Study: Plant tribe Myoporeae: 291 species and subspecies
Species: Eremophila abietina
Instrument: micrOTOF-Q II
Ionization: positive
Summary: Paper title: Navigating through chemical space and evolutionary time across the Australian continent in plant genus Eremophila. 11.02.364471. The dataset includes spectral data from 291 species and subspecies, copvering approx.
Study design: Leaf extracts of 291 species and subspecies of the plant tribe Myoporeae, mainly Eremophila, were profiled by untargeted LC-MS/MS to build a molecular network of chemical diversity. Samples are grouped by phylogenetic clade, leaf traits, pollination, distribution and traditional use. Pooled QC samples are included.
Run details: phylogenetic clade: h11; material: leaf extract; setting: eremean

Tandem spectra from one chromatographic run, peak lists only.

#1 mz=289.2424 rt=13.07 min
top [>50%]: 81.0693,95.0845,107.0864,109.1016,121.1008 | high [20-50%]: 67.0540,69.0705,79.0540,83.0843,93.0709,105.0683,119.0867,123.1176,133.1020,135.1181,147.1145,149.1327 | mid [5-20%]: 91.0521,96.0851,97.0996,108.0884,137.1310,159.1201,161.1306,163.1492,173.1290,187.1480,201.1617

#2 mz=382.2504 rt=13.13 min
top [>50%]: 315.1946,333.2066 | high [20-50%]: 109.1024,123.1169,241.1931,269.1886,287.1990,297.1868,334.2040,347.2211 | mid [5-20%]: 93.0699,107.0862,133.1023,135.1147,147.1185,151.1142,159.1202,173.1333,185.1312,205.1185,241.2343,251.1753,259.1293,288.1955,289.2137,301.2201,316.2039,319.2268

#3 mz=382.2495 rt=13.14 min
top [>50%]: 315.1950,333.2049 | high [20-50%]: 123.1157,241.1962,269.1897,287.1980,297.1824,316.1987,347.2284 | mid [5-20%]: 95.0867,107.0867,109.1024,121.1010,133.0968,135.1149,145.0999,151.1115,163.1449,171.1155,173.1326,251.1768,259.1326,259.2026,271.2033,288.2048,289.2172,298.1877,334.2049

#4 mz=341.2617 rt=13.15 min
top [>50%]: 81.0703,93.0689,95.0852,109.1003,121.0994,123.1161 | high [20-50%]: 79.0546,105.0694,107.0858,119.0855,127.1088,133.0991,135.1162,137.0958,139.1140,145.1013,147.1174,149.0945,161.1303,163.1471,167.1092,175.1458,265.2144 | mid [5-20%]: 67.0549,83.0848,97.1012,149.1306,173.1323

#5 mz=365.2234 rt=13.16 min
top [>50%]: 107.0836,287.1994,315.1919 | high [20-50%]: 83.0860,93.0693,95.0860,109.1006,119.0882,121.1008,123.1198,133.1009,135.1169,145.1020,147.1155,151.0748,163.1465,171.1178,173.1313,175.1136,185.1313,189.1266,199.1483,231.1420,241.1976,269.1919,288.2005,297.1839,333.2007

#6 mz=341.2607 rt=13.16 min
top [>50%]: 93.0689,95.0847,107.0854,109.1011,121.1016,123.1156,135.1187,137.0952,139.1100 | high [20-50%]: 69.0703,79.0544,81.0709,83.0835,97.0642,105.0717,119.0839,123.0788,127.1127,131.0838,133.1024,145.1004,147.1147,149.0986,149.1309,159.1189,161.1334,163.1453,167.1057

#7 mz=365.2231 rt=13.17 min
top [>50%]: 81.0692,93.0698,95.0849,109.0993,147.1167,269.1891,287.1992,315.1934,333.2044 | high [20-50%]: 107.0845,119.0853,121.1015,123.1174,133.0984,135.1166,145.1009,149.1338,161.1327,163.1505,171.1181,173.1319,185.1305,191.1044,195.1141,209.1322,241.1939,251.1806,297.1860

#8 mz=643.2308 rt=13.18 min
top [>50%]: 417.0801,643.2379 | high [20-50%]: 137.1316,377.0875,443.0929,625.2269 | mid [5-20%]: 81.0686,93.0681,217.1131,271.2288,325.2704,378.0956,418.1031,444.1066,445.1041,461.1068,462.1190,523.2009,597.2421,607.2783,626.2194,627.2655 | low [<5%]: 95.0891,166.1319,303.2136,385.0590,489.3654,583.2148

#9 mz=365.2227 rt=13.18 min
top [>50%]: 107.0850,109.1013,121.1004,269.1920,287.2015,315.1961,333.2057 | high [20-50%]: 81.0691,93.0697,95.0840,105.0693,119.0825,123.1158,133.1021,135.1168,147.1180,151.1115,159.1181,161.1323,163.1449,165.0907,173.1333,185.1328,189.1246,191.1111,241.1935,251.1767,297.1834

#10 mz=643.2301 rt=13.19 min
top [>50%]: 417.0843,625.2247,643.2354 | high [20-50%]: 137.1325,377.0841,418.0847,443.0949,461.1095 | mid [5-20%]: 378.1582,389.0821,419.0456,444.0822,445.1173,462.1071,523.1470,597.2508,607.2167,626.2433

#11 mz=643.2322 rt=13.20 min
top [>50%]: 377.0856,417.0831,643.2418 | high [20-50%]: 418.0834,443.0967,625.2259 | mid [5-20%]: 81.0692,95.0851,107.0815,137.1298,165.1490,285.2007,288.2325,305.2423,322.2337,377.1959,378.0872,389.0839,419.0895,419.1440,444.0922,461.0924,481.2502,489.3554,571.4267,597.2255,598.2261,626.2204

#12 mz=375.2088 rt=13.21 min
top [>50%]: 95.0492 | high [20-50%]: 83.0492,173.1308,201.1276,315.1925 | mid [5-20%]: 67.0546,79.0540,84.0525,85.0644,113.0991,119.0805,119.1055,133.0980,135.0853,177.1291,191.1430,203.1128,217.1283,219.1323,227.1525,233.1485,241.1866,292.1991,293.1814,297.1838,302.1896,333.2172,375.2144
